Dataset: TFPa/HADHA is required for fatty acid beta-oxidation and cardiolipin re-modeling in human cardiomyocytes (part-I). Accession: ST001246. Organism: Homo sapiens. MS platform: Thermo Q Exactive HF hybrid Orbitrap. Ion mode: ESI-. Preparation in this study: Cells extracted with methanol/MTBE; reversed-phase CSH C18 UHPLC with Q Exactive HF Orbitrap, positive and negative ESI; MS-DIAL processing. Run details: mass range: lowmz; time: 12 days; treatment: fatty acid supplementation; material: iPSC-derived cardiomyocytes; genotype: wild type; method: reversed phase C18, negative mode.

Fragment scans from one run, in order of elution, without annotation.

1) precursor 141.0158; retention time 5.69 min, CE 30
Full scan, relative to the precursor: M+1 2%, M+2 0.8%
DOMINANT (>50%): 141.019; 125.192; 114.008; 81.842; 81.468

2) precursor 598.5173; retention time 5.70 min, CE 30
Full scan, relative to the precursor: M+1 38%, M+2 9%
DOMINANT (>50%): 538.524
INTERMEDIATE (15-50%): 280.264
MINOR (<15%): 537.524; 536.522; 506.495; 490.498; 484.675; 324.869; 296.258; 239.238; 237.222; 188.774

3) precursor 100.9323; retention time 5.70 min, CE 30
DOMINANT (>50%): 100.932
MINOR (<15%): 83.919; 73.364

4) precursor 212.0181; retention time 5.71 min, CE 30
DOMINANT (>50%): 148.112
INTERMEDIATE (15-50%): 156.011; 146.097; 141.001; 136.043; 92.049
MINOR (<15%): 134.027

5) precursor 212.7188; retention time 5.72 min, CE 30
DOMINANT (>50%): 149.116
INTERMEDIATE (15-50%): 147.100; 142.004; 93.053; 92.049
MINOR (<15%): 157.015; 156.011; 148.112; 146.096; 141.000; 137.046; 136.043

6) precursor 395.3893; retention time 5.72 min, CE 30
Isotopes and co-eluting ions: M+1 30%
DOMINANT (>50%): 395.389
MINOR (<15%): 98.853

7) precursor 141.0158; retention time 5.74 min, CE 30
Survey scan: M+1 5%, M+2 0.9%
DOMINANT (>50%): 141.019
INTERMEDIATE (15-50%): 112.557; 85.374; 80.182

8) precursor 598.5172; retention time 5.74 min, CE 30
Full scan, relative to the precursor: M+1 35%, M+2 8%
DOMINANT (>50%): 538.522
INTERMEDIATE (15-50%): 280.264
MINOR (<15%): 506.490; 490.501; 304.261; 304.229; 296.258; 255.232; 239.238; 237.224; 227.989; 153.872; 110.000

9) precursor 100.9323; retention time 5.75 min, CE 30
DOMINANT (>50%): 100.932
MINOR (<15%): 94.613

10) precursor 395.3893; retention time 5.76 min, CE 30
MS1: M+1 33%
DOMINANT (>50%): 395.389
MINOR (<15%): 98.853; 98.845

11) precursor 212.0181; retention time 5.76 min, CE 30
DOMINANT (>50%): 148.112
INTERMEDIATE (15-50%): 156.011; 146.097; 141.000; 136.043; 92.049

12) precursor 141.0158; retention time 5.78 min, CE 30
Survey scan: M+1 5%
DOMINANT (>50%): 141.019; 98.186; 85.704

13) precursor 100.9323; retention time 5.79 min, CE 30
DOMINANT (>50%): 100.932; 99.925

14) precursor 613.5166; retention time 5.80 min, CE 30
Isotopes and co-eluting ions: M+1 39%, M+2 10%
DOMINANT (>50%): 553.531; 481.299
INTERMEDIATE (15-50%): 304.260; 295.284
MINOR (<15%): 362.834; 114.120

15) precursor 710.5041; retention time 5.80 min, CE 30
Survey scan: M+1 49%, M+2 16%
DOMINANT (>50%): 115.920
INTERMEDIATE (15-50%): 158.975; 100.932

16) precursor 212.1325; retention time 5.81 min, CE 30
DOMINANT (>50%): 148.112
INTERMEDIATE (15-50%): 156.011; 146.096; 141.000; 136.043; 92.049
MINOR (<15%): 134.027

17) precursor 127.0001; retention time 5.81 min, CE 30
DOMINANT (>50%): 122.875; 122.164; 120.043; 115.035; 114.145; 110.955; 101.070; 95.018; 87.888; 80.029; 78.092; 75.029; 72.970; 70.903

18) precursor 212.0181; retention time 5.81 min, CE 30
DOMINANT (>50%): 148.112
INTERMEDIATE (15-50%): 156.012; 146.096; 141.001; 136.043; 92.049
MINOR (<15%): 134.027

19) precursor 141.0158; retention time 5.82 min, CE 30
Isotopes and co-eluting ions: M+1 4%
DOMINANT (>50%): 141.020
INTERMEDIATE (15-50%): 114.008; 97.853

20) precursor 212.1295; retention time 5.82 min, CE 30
DOMINANT (>50%): 148.112
INTERMEDIATE (15-50%): 156.012; 146.096; 141.000; 136.042; 92.049

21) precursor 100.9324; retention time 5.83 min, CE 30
DOMINANT (>50%): 100.932; 99.925

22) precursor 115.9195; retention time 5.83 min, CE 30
DOMINANT (>50%): 115.920; 89.013
MINOR (<15%): 87.889

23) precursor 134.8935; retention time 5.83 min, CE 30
DOMINANT (>50%): 134.894
MINOR (<15%): 99.924

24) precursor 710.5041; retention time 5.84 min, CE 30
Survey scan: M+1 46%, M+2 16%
DOMINANT (>50%): 115.920
INTERMEDIATE (15-50%): 158.975; 100.932
MINOR (<15%): 116.928; 99.924

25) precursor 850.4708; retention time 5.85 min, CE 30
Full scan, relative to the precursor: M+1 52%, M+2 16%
DOMINANT (>50%): 850.470
INTERMEDIATE (15-50%): 832.462; 790.430; 530.233; 403.260; 303.232; 267.270; 196.895; 179.891; 141.959; 78.958
MINOR (<15%): 305.250; 115.920; 99.925

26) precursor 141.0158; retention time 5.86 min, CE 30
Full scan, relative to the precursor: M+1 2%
DOMINANT (>50%): 118.487; 109.615; 78.567

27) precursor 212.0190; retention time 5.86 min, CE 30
DOMINANT (>50%): 148.112
INTERMEDIATE (15-50%): 156.011; 146.096; 141.000; 136.042; 92.049

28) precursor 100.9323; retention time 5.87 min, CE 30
DOMINANT (>50%): 100.932; 99.925

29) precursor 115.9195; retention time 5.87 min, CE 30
DOMINANT (>50%): 115.920
INTERMEDIATE (15-50%): 89.013
MINOR (<15%): 99.925

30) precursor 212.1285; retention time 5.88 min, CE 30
DOMINANT (>50%): 148.112
INTERMEDIATE (15-50%): 156.012; 146.097; 141.000; 136.043; 92.049
